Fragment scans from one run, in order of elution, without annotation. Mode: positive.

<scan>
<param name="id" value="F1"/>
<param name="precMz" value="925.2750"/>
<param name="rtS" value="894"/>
<mz>221.088 281.049 355.076 356.075 371.094 371.117 372.108 429.092 430.085 431.090 445.115 446.113 447.115 504.116</mz>
<y>0.24 0.24 1.00 0.55 0.71 0.91 0.49 0.60 0.39 0.26 0.34 0.24 0.42 0.26</y>
</scan>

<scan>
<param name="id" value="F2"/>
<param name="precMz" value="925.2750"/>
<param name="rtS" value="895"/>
<mz>341.026 355.066 355.082 357.071 371.093 371.111 372.095 372.110 373.098 429.084 430.093 431.086 445.124 446.120</mz>
<y>0.25 1.00 0.43 0.49 0.63 0.82 0.86 0.33 0.77 0.67 0.61 0.26 0.59 0.64</y>
</scan>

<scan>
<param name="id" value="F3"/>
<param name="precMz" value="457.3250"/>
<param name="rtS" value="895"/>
<mz>215.095 219.054 271.057 316.133 330.761 412.226</mz>
<y>0.60 0.54 1.00 0.66 0.71 0.51</y>
</scan>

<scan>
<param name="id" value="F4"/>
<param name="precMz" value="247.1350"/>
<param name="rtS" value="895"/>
<mz>124.087 125.091 148.082 148.092 149.084 165.112 189.114 207.036</mz>
<y>1.00 0.06 0.06 0.15 0.05 0.04 0.05 0.11</y>
</scan>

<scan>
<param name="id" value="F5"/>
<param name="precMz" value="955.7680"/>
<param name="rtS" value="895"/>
<mz>158.092 621.411 657.514 686.159 722.322 739.378 830.921 858.501 953.905 955.761</mz>
<y>0.02 0.01 0.01 0.01 0.02 0.01 0.01 0.02 0.01 1.00</y>
</scan>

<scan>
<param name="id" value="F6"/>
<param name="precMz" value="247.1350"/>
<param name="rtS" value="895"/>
<mz>83.059 107.062 124.088 148.084 191.004 207.034 209.018 229.086</mz>
<y>0.05 0.08 1.00 0.11 0.05 0.15 0.08 0.06</y>
</scan>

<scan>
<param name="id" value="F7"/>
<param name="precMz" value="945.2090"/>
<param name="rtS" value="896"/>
<mz>528.914 802.933 818.177 827.754 906.644 945.211</mz>
<y>0.04 0.03 0.04 0.05 0.03 1.00</y>
</scan>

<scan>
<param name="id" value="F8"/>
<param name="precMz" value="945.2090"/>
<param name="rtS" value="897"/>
<mz>163.823 243.168 254.981 355.076 621.815 652.530 674.503 706.516 718.531 861.044 875.933 917.651 945.198</mz>
<y>0.02 0.02 0.02 0.03 0.04 0.04 0.03 0.03 0.03 0.02 0.02 0.03 1.00</y>
</scan>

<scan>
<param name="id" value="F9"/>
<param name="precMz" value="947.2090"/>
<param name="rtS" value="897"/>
<mz>331.190 392.247 476.541 495.890 540.696 547.383 581.320 658.952 755.222 863.066 871.610 887.906 919.571 947.203</mz>
<y>0.04 0.04 0.05 0.04 0.04 0.04 0.07 0.04 0.05 0.04 0.04 0.04 0.04 1.00</y>
</scan>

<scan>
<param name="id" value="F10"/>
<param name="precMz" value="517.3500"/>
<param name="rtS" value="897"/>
<mz>197.019 261.145 379.337</mz>
<y>1.00 0.75 0.75</y>
</scan>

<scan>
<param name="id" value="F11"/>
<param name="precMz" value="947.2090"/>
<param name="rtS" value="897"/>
<mz>543.718 689.857 760.597 788.551 849.539 947.203</mz>
<y>0.06 0.03 0.05 0.06 0.02 1.00</y>
</scan>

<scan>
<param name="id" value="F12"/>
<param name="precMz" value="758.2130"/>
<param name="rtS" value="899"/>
<mz>147.069 221.085 281.050 282.052 341.016 355.069 415.034 415.050 429.088 430.090 503.109 504.107 758.217</mz>
<y>0.05 0.16 1.00 0.13 0.13 0.17 0.08 0.04 0.34 0.10 0.45 0.16 0.14</y>
</scan>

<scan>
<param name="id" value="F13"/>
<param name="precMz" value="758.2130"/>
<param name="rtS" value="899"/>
<mz>147.066 207.036 221.084 281.049 282.051 341.018 355.069 415.037 429.090 430.091 503.107 504.108 758.224</mz>
<y>0.05 0.05 0.14 1.00 0.15 0.20 0.17 0.11 0.41 0.12 0.49 0.17 0.15</y>
</scan>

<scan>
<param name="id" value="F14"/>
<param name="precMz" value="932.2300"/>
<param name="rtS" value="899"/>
<mz>329.136 362.179 451.796 551.057 581.346 599.353 717.907 795.256 879.758 897.765 932.221</mz>
<y>0.05 0.03 0.02 0.03 0.03 0.02 0.02 0.03 0.08 0.06 1.00</y>
</scan>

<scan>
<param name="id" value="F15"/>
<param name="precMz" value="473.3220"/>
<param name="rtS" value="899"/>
<mz>132.011 259.079 328.964 407.253 418.180 420.053 442.539</mz>
<y>0.67 1.00 0.74 0.74 0.67 0.67 0.81</y>
</scan>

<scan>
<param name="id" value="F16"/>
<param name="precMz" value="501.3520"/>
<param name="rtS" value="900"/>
<mz>135.082 149.018 191.102 204.178 295.173 341.010 341.089 363.041 415.021 415.041 439.255 491.855</mz>
<y>0.13 0.17 0.14 0.20 1.00 0.33 0.14 0.17 0.18 0.15 0.13 0.13</y>
</scan>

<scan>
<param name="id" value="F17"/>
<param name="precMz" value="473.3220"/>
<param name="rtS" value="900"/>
<mz>201.072 251.799 268.055 379.163 388.047 399.286</mz>
<y>0.64 0.67 0.70 1.00 0.88 0.79</y>
</scan>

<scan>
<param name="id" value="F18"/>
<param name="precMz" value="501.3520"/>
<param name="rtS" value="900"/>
<mz>170.958 249.173 281.047 281.064 295.178 342.809 456.292 461.326</mz>
<y>0.21 0.17 0.19 1.00 0.46 0.31 0.19 0.20</y>
</scan>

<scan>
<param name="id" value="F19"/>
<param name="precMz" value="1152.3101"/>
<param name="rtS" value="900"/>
<mz>396.672 429.085 448.110 708.140 894.075 899.877 900.224 973.341 974.786 1069.236 1111.897 1112.987 1152.307</mz>
<y>0.17 0.05 0.04 0.10 0.06 0.15 0.05 0.05 0.12 0.05 0.04 0.07 1.00</y>
</scan>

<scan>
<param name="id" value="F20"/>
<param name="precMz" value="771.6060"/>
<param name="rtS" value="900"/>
<mz>67.056 441.146 443.141 460.100 489.366 516.381 549.346 750.503 753.646 771.600</mz>
<y>0.13 0.12 0.12 0.12 0.60 0.12 0.11 0.12 0.12 1.00</y>
</scan>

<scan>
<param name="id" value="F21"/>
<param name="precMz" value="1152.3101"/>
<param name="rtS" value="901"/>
<mz>357.070 389.112 796.435 838.052 873.901 1112.953 1152.296</mz>
<y>0.03 0.03 0.03 0.04 0.03 0.04 1.00</y>
</scan>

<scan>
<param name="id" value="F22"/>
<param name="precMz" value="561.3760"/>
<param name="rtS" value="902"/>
<mz>283.151 361.280 389.102</mz>
<y>1.00 0.75 0.92</y>
</scan>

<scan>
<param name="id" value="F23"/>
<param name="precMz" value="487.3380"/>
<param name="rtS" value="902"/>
<mz>259.123 279.220 409.242 459.281</mz>
<y>0.69 1.00 0.92 1.00</y>
</scan>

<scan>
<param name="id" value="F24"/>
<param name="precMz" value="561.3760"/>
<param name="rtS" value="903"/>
<mz>255.044 471.269 501.166 543.537 561.383</mz>
<y>0.06 0.06 0.06 0.06 1.00</y>
</scan>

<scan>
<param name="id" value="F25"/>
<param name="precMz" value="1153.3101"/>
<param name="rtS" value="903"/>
<mz>302.963 357.065 434.110 451.128 604.934 782.637 823.032 894.964 964.973 969.290 1108.845</mz>
<y>0.45 0.60 0.60 1.00 0.50 0.50 0.97 0.45 0.50 0.52 0.52</y>
</scan>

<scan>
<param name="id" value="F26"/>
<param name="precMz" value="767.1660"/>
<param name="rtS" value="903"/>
<mz>231.191 448.805 493.727 506.417 549.904 621.184 726.977 767.156</mz>
<y>0.20 0.31 0.17 0.23 0.18 0.18 0.25 1.00</y>
</scan>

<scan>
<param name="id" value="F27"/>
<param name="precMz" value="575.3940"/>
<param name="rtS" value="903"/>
<mz>79.061 119.050 225.888 287.190 368.743 534.950 558.358</mz>
<y>0.37 0.37 1.00 0.39 0.41 0.37 0.45</y>
</scan>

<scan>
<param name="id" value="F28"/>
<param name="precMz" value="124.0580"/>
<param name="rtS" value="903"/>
<mz>83.059 83.068 107.062 107.066</mz>
<y>1.00 0.40 0.86 0.42</y>
</scan>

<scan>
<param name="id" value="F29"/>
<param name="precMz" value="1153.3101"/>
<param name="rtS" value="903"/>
<mz>325.212 447.125 526.249 963.323 1153.295</mz>
<y>0.03 0.03 0.05 0.05 1.00</y>
</scan>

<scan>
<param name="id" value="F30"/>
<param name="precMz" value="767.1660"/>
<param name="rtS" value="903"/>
<mz>217.024 282.044 471.003 684.971 694.408 727.496 767.176</mz>
<y>0.09 0.06 0.06 0.18 0.05 0.06 1.00</y>
</scan>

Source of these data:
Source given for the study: cover crops
Preparation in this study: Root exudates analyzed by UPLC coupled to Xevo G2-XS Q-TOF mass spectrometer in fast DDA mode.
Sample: material: root exudate
Project: CoverCrop RootExudates LCMS/MS DDA
